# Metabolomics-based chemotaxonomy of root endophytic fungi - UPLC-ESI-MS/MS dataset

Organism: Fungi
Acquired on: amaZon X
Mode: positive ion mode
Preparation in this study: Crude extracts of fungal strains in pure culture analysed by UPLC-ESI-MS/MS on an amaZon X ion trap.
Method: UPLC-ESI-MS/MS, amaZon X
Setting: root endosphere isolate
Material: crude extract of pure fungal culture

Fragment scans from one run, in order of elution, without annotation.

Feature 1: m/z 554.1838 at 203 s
high (50-100%): 495.835, 497.848
mid (10-50%): 437.716, 493.862, 496.829, 519.884, 535.952
low (0-10%): 433.794, 479.900, 496.090

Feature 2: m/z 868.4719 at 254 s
high (50-100%): 850.437, 851.451
mid (10-50%): 722.388, 723.348, 850.638, 852.519, 866.437, 868.461
low (0-10%): 414.060, 415.068

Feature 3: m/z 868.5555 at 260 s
high (50-100%): 850.417, 851.456, 866.529
mid (10-50%): 375.897, 568.241, 633.272, 851.250, 851.806, 852.590, 861.620

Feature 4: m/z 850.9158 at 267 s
high (50-100%): 704.383, 705.411
mid (10-50%): 396.147, 397.153, 706.360
low (0-10%): 378.098, 398.291, 558.278, 559.232, 707.381

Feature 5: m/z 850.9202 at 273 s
high (50-100%): 704.356
mid (10-50%): 396.102, 397.132, 469.928, 600.879, 704.534, 705.554, 706.407, 707.398, 833.210

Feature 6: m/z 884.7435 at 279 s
high (50-100%): 396.131, 412.090, 704.337, 738.336, 739.372
mid (10-50%): 397.136, 413.067, 705.360, 722.346, 867.390

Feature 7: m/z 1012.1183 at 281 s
high (50-100%): 850.494, 868.508, 869.436, 994.531
mid (10-50%): 750.398, 780.414, 866.537, 992.521, 995.542, 1010.540

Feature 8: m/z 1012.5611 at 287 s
high (50-100%): 850.501, 868.451, 869.476, 994.536
mid (10-50%): 722.439, 750.400, 780.431, 851.431, 868.630, 995.510

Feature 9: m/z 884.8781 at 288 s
high (50-100%): 866.480, 867.458
mid (10-50%): 382.149, 396.112, 412.156, 414.034, 704.289, 704.461, 738.250, 852.458

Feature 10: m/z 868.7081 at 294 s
high (50-100%): 850.466
mid (10-50%): 380.164, 722.408, 723.460, 850.706, 851.396, 851.562, 852.407
low (0-10%): 704.426, 724.375

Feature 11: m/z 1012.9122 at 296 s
high (50-100%): 852.499, 996.554
mid (10-50%): 834.476, 850.500, 851.515, 853.459, 868.454, 869.463, 994.570, 995.563

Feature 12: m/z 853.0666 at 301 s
high (50-100%): 706.446, 707.383
mid (10-50%): 398.168, 399.163, 708.420
low (0-10%): 380.094, 560.288, 706.652, 707.649, 709.405

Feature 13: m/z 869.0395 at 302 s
high (50-100%): 398.120, 399.081, 706.324, 707.396, 722.388, 723.381
mid (10-50%): 706.506, 708.299, 850.437, 851.428

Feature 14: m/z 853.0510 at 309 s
high (50-100%): 706.423, 707.383
mid (10-50%): 398.175, 708.372
low (0-10%): 399.163, 560.275, 706.616, 707.597, 709.398, 850.595

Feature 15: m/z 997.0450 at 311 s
high (50-100%): 834.539, 852.505, 978.533
mid (10-50%): 706.381, 764.394, 765.459, 835.506, 853.510, 854.518, 979.505

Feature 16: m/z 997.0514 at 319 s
high (50-100%): 834.528, 852.516, 853.480
mid (10-50%): 706.448, 734.421, 764.471, 835.490, 854.547, 978.553, 979.541

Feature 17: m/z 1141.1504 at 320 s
high (50-100%): 996.628, 997.567
mid (10-50%): 878.540, 908.549, 978.598, 979.551, 996.872, 998.517, 1122.610, 1123.565

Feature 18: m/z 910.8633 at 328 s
high (50-100%): 764.429, 765.427
mid (10-50%): 398.098, 748.480, 749.429, 750.435, 751.373, 766.503, 850.575, 891.049

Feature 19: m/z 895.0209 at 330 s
high (50-100%): 734.413, 735.410, 748.422, 749.451, 834.499
mid (10-50%): 398.150, 706.423, 750.371, 835.529, 836.523

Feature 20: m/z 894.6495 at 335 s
high (50-100%): 333.903, 578.079, 596.097, 614.130
mid (10-50%): 315.896, 317.899, 334.895, 579.176, 597.114, 615.089

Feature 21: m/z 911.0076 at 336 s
high (50-100%): 748.450, 749.429, 764.398, 765.438
mid (10-50%): 398.138, 750.404, 766.364, 850.486, 851.468
low (0-10%): 399.116

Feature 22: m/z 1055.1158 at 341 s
high (50-100%): 892.531, 910.551, 911.521
mid (10-50%): 748.438, 749.438, 893.521, 908.578, 912.511, 1036.552
low (0-10%): 894.490

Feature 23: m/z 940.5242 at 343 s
high (50-100%): 894.304, 895.297
mid (10-50%): 894.484
low (0-10%): 614.080, 615.049, 659.887, 660.183, 893.434, 894.809, 938.552

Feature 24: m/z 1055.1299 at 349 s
high (50-100%): 910.499, 911.509
mid (10-50%): 748.398, 749.404, 764.443, 892.493, 893.529, 912.488, 1036.518, 1037.426

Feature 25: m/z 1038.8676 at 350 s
high (50-100%): 876.448, 894.504, 1020.578
mid (10-50%): 806.452, 807.468, 834.422, 877.459, 895.458, 895.677, 1021.548

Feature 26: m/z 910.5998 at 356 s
high (50-100%): 764.409, 891.353
mid (10-50%): 612.001, 629.024, 748.363, 749.436, 765.367, 873.108, 891.868, 908.547

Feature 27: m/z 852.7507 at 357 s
high (50-100%): 706.335, 707.374
mid (10-50%): 366.268, 398.177, 468.795, 532.022, 706.449, 833.175, 834.183
low (0-10%): 806.303

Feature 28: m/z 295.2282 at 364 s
high (50-100%): 277.027
mid (10-50%): 108.991, 155.007, 172.987, 175.000, 192.957, 207.966, 277.926
low (0-10%): 136.939, 203.004

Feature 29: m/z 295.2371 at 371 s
high (50-100%): 192.941, 277.029
mid (10-50%): 109.063, 125.121, 145.989, 179.147, 190.897, 203.053, 215.990, 263.048

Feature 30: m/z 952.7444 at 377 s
high (50-100%): 806.475, 807.444, 893.493
mid (10-50%): 658.507, 748.347, 808.505, 858.492, 892.426, 892.896, 934.314

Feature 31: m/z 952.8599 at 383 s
high (50-100%): 478.994, 481.076, 496.116, 657.251, 933.385, 934.274
mid (10-50%): 474.013, 490.713, 492.804, 935.588

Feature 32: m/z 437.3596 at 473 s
high (50-100%): 302.948, 420.116
mid (10-50%): 149.053, 228.897, 235.246, 284.028, 341.960, 407.115, 416.834, 418.909

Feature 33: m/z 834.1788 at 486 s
high (50-100%): 318.121
mid (10-50%): 816.217, 816.389
low (0-10%): 300.068, 522.897, 579.120, 756.034, 788.237, 814.337, 815.303

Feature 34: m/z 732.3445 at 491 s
high (50-100%): 318.149, 436.925
mid (10-50%): 300.075, 319.173, 437.892, 438.143, 439.020, 629.085, 659.303
low (0-10%): 704.272

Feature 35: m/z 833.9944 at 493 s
high (50-100%): 318.153, 539.109
mid (10-50%): 319.076, 540.070, 814.170, 816.319
low (0-10%): 492.098, 538.145, 573.048, 797.474

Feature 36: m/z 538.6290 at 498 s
high (50-100%): 519.129
mid (10-50%): 380.991, 459.182, 459.936, 477.069, 481.100, 517.044, 520.128, 521.111, 522.041

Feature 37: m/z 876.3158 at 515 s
high (50-100%): 543.068
mid (10-50%): 502.062, 503.054, 544.100, 594.147, 612.073, 612.897
low (0-10%): 347.910, 541.146, 613.132

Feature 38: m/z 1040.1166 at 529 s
high (50-100%): 520.164
mid (10-50%): 502.186, 503.167, 521.192
low (0-10%): 534.194, 542.222, 703.349, 939.428, 1003.429, 1020.534

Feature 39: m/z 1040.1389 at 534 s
high (50-100%): 536.053, 725.261, 959.462, 1020.538, 1021.450, 1023.521
mid (10-50%): 581.148, 957.435, 992.648, 1004.393

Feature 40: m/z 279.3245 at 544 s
high (50-100%): 208.008
mid (10-50%): 107.031, 121.072, 135.043, 149.027, 166.993, 177.000, 180.985, 190.997, 208.976

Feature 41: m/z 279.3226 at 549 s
high (50-100%): 207.987
mid (10-50%): 121.082, 131.046, 135.033, 145.009, 148.978, 168.983, 176.961, 191.033, 209.037

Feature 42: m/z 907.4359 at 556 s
high (50-100%): 465.140
mid (10-50%): 463.128, 466.093, 466.978, 888.250
low (0-10%): 400.116, 599.407, 628.201, 629.154, 889.354

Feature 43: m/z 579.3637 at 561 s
high (50-100%): 301.008
mid (10-50%): 265.959, 346.897, 407.086, 469.272, 518.177, 521.022, 541.615, 548.116, 562.397

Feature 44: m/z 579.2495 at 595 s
high (50-100%): 300.980
mid (10-50%): 181.896, 248.928, 285.802, 300.678, 347.241, 353.022, 371.772, 378.178, 408.053

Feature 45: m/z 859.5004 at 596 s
high (50-100%): 595.213, 773.318
mid (10-50%): 419.109, 507.083, 567.250, 611.202, 774.246, 774.411, 775.373, 842.519

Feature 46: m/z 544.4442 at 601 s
high (50-100%): 377.095
mid (10-50%): 175.102, 378.116, 393.107, 411.095
low (0-10%): 189.039, 304.907, 394.115, 526.119, 526.625

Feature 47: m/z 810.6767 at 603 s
high (50-100%): 480.124, 481.082, 498.140, 499.205, 791.411, 793.435
mid (10-50%): 515.107, 727.391, 775.369, 792.425

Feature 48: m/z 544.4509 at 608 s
high (50-100%): 377.126
mid (10-50%): 171.115, 172.053, 249.113, 337.085, 378.116, 393.112, 411.135, 503.272
low (0-10%): 379.084

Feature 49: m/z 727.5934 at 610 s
high (50-100%): 386.341, 450.147, 523.178, 696.804, 708.376, 709.298, 711.330
mid (10-50%): 463.944, 693.256, 710.406

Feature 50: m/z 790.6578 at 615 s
high (50-100%): 772.326
mid (10-50%): 377.120, 646.275, 709.051, 738.291, 754.354, 755.367, 771.245, 773.360, 774.277

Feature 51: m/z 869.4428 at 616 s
high (50-100%): 851.470, 867.646
mid (10-50%): 377.053, 440.053, 544.272, 646.647, 692.241, 834.245, 842.054, 852.383

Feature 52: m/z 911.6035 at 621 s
high (50-100%): 467.135
mid (10-50%): 465.162, 468.101
low (0-10%): 466.138

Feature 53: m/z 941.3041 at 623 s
high (50-100%): 497.086
mid (10-50%): 465.050, 467.133, 495.134, 498.122
low (0-10%): 468.085, 513.091, 921.424, 922.550, 939.568

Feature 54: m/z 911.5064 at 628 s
high (50-100%): 467.141
mid (10-50%): 451.132, 465.063, 468.108, 469.072, 483.024, 655.423, 892.483, 893.424, 894.508

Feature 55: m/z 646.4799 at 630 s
high (50-100%): 377.141
mid (10-50%): 235.920, 236.955, 378.097, 400.369, 617.397, 627.109, 627.302, 628.201, 629.211

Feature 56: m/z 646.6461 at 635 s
high (50-100%): 377.262, 601.304, 629.131
mid (10-50%): 352.903, 395.991, 442.053, 449.178, 563.012, 627.149, 628.328

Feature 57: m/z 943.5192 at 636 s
high (50-100%): 481.111, 483.108
mid (10-50%): 465.079, 467.017, 484.128, 497.072, 499.134, 923.453, 924.593, 925.440

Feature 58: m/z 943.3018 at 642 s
high (50-100%): 466.991, 483.078, 497.090, 499.122, 923.516, 924.441, 925.456
mid (10-50%): 468.063, 469.120, 907.455

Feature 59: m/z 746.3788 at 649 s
high (50-100%): 438.991, 547.180, 726.604, 729.350
mid (10-50%): 459.214, 499.000, 557.341, 561.429, 671.022, 727.299

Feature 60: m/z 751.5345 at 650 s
high (50-100%): 732.400, 733.148, 751.528
mid (10-50%): 327.992, 430.148, 516.254, 720.679, 734.203, 734.514, 735.232

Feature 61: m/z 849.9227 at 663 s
high (50-100%): 696.503, 697.530
mid (10-50%): 449.100, 567.322, 681.448, 698.535, 831.523
low (0-10%): 458.255, 530.272, 568.420

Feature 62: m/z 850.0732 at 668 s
high (50-100%): 696.524, 813.356, 831.357, 848.508
mid (10-50%): 458.146, 465.240, 601.181, 697.511, 817.278, 832.480

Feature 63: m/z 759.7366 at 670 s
high (50-100%): 448.943, 678.202, 740.525, 741.365, 742.473
mid (10-50%): 467.186, 677.201, 722.433, 740.268, 743.398

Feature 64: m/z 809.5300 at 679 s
high (50-100%): 613.274, 790.500, 791.488
mid (10-50%): 484.076, 509.084, 622.942, 654.260, 754.466, 773.218, 793.383

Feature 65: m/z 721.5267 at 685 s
high (50-100%): 397.047, 525.053, 702.456, 703.160
mid (10-50%): 382.058, 632.366, 674.023, 677.350, 704.477, 705.390

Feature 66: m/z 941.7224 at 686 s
high (50-100%): 481.125
mid (10-50%): 482.117, 497.130
low (0-10%): 483.133, 495.114, 498.152, 513.132, 515.143, 923.458, 939.645

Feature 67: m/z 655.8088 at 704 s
high (50-100%): 375.115
mid (10-50%): 250.995, 376.075, 377.075, 393.129, 394.078
low (0-10%): 268.960, 283.026, 619.273, 636.229

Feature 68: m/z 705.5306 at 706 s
high (50-100%): 313.090, 377.105
mid (10-50%): 378.090, 686.301, 687.371
low (0-10%): 314.148, 540.116, 670.153, 688.434, 689.239

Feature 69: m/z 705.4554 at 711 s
high (50-100%): 313.204, 687.439
mid (10-50%): 314.054, 377.108, 378.049, 379.158, 393.237, 644.341, 686.323, 688.485

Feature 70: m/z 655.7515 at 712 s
high (50-100%): 375.023, 393.203, 636.532, 639.295
mid (10-50%): 347.116, 376.116, 377.096, 510.180, 573.011, 638.209

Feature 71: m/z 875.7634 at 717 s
high (50-100%): 447.124, 448.105, 449.068, 451.177, 621.374, 858.580
mid (10-50%): 403.138, 452.109, 840.495, 857.645

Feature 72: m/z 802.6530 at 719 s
high (50-100%): 390.010, 538.029, 546.198, 719.130, 721.162, 757.475, 783.433, 784.460, 786.409
mid (10-50%): 785.279

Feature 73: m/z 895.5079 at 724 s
high (50-100%): 465.112
mid (10-50%): 439.122, 440.180, 451.081, 466.117, 467.082, 877.541, 878.473
low (0-10%): 637.423, 639.392

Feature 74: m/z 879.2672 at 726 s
high (50-100%): 451.133
mid (10-50%): 449.179, 452.108
low (0-10%): 450.188, 453.192, 859.592, 860.500, 863.578

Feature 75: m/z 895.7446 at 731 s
high (50-100%): 877.634, 878.629
mid (10-50%): 439.069, 453.108, 454.210, 639.469, 875.669, 876.671, 879.621, 893.616

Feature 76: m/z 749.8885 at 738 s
high (50-100%): 516.399, 732.551, 733.412
mid (10-50%): 439.178, 492.163, 553.129, 669.523, 691.441, 703.741, 731.398

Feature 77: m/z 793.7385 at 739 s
high (50-100%): 774.356, 775.435, 776.468
mid (10-50%): 454.145, 509.223, 513.147, 705.377, 711.134, 747.227, 777.434

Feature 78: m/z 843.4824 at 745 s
high (50-100%): 433.140
mid (10-50%): 432.057, 434.044
low (0-10%): 431.079, 500.123, 745.420, 823.432, 824.329, 825.528, 826.569

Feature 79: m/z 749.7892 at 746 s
high (50-100%): 516.271, 731.368
mid (10-50%): 432.834, 451.090, 455.055, 577.166, 667.175, 705.293, 713.422, 732.420

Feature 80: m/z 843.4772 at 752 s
high (50-100%): 824.502
mid (10-50%): 433.108, 451.161, 563.116, 588.272, 761.107, 799.512, 809.597, 825.411, 827.375

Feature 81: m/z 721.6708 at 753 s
high (50-100%): 397.051, 398.009
mid (10-50%): 450.072, 567.178, 677.978, 687.360, 689.966, 703.392, 704.462, 705.394

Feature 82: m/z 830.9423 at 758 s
high (50-100%): 472.166, 474.150
mid (10-50%): 450.187, 473.151, 475.118
low (0-10%): 451.175, 476.161, 490.152, 491.187, 492.203

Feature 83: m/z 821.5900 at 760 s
high (50-100%): 453.151
mid (10-50%): 454.165, 819.449
low (0-10%): 297.083, 355.053, 455.103, 493.067, 802.412, 803.251, 803.574

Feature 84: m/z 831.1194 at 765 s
high (50-100%): 472.108, 474.146
mid (10-50%): 450.124, 473.119, 475.106
low (0-10%): 456.108, 476.092, 490.083, 553.163, 815.516

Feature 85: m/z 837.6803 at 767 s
high (50-100%): 818.428, 819.410, 820.499, 835.648
mid (10-50%): 478.156, 577.399, 681.616, 774.402, 806.516, 821.508

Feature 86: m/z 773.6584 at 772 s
high (50-100%): 681.389, 682.367, 755.506
mid (10-50%): 433.025, 683.415, 699.421, 701.439, 754.435, 756.404, 757.424

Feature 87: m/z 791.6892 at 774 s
high (50-100%): 381.121
mid (10-50%): 382.091, 433.075
low (0-10%): 431.102, 511.142, 718.400, 731.483, 773.435, 774.615, 775.458

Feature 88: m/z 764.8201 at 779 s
high (50-100%): 746.503
mid (10-50%): 512.168, 513.187, 540.203, 602.267, 603.321, 747.528, 748.492
low (0-10%): 522.117, 584.430

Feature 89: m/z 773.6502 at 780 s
high (50-100%): 681.487, 700.372, 754.433, 755.498, 756.559, 757.500
mid (10-50%): 222.948, 489.146, 682.440, 699.343

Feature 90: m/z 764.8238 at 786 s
high (50-100%): 493.218, 514.177, 745.468, 746.501, 748.418
mid (10-50%): 484.327, 602.442, 604.582, 730.241, 747.369

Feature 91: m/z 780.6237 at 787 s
high (50-100%): 636.302
mid (10-50%): 637.279, 762.488, 763.463
low (0-10%): 383.985, 596.279, 597.135, 610.262, 638.276, 764.426

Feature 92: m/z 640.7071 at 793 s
high (50-100%): 283.114
mid (10-50%): 284.151, 623.715
low (0-10%): 311.151, 512.242, 594.086, 596.741, 622.407, 623.349, 639.108

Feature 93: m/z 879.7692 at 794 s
high (50-100%): 451.173, 860.481, 861.563
mid (10-50%): 596.366, 623.325, 736.803, 748.491, 798.314, 836.586, 863.619

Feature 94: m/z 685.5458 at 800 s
high (50-100%): 666.588, 667.604, 668.606
mid (10-50%): 425.510, 555.241, 573.210, 603.118, 639.806, 651.412, 666.093

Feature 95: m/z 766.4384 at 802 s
high (50-100%): 512.172, 764.500
mid (10-50%): 317.099, 479.055, 514.210, 602.379, 603.392, 746.612, 747.459, 748.551

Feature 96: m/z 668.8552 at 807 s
high (50-100%): 283.118, 311.124
mid (10-50%): 284.159, 312.237
low (0-10%): 285.152, 294.991, 313.135, 391.036, 597.215, 651.449

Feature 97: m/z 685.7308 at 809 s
high (50-100%): 666.585, 667.470, 668.512
mid (10-50%): 285.114, 328.809, 605.308, 649.712, 667.268, 667.671, 669.478

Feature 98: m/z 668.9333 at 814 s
high (50-100%): 283.065, 311.167, 607.000
mid (10-50%): 292.835, 501.097, 503.305, 585.189, 602.397, 633.281, 650.909

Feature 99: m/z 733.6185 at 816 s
high (50-100%): 481.900, 551.286, 554.368, 572.427, 589.283, 687.571, 714.430, 715.409, 716.297
mid (10-50%): 717.351

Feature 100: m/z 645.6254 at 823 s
high (50-100%): 290.866, 329.241, 378.053, 385.022, 421.928, 462.190, 563.300, 591.202, 626.912, 627.217
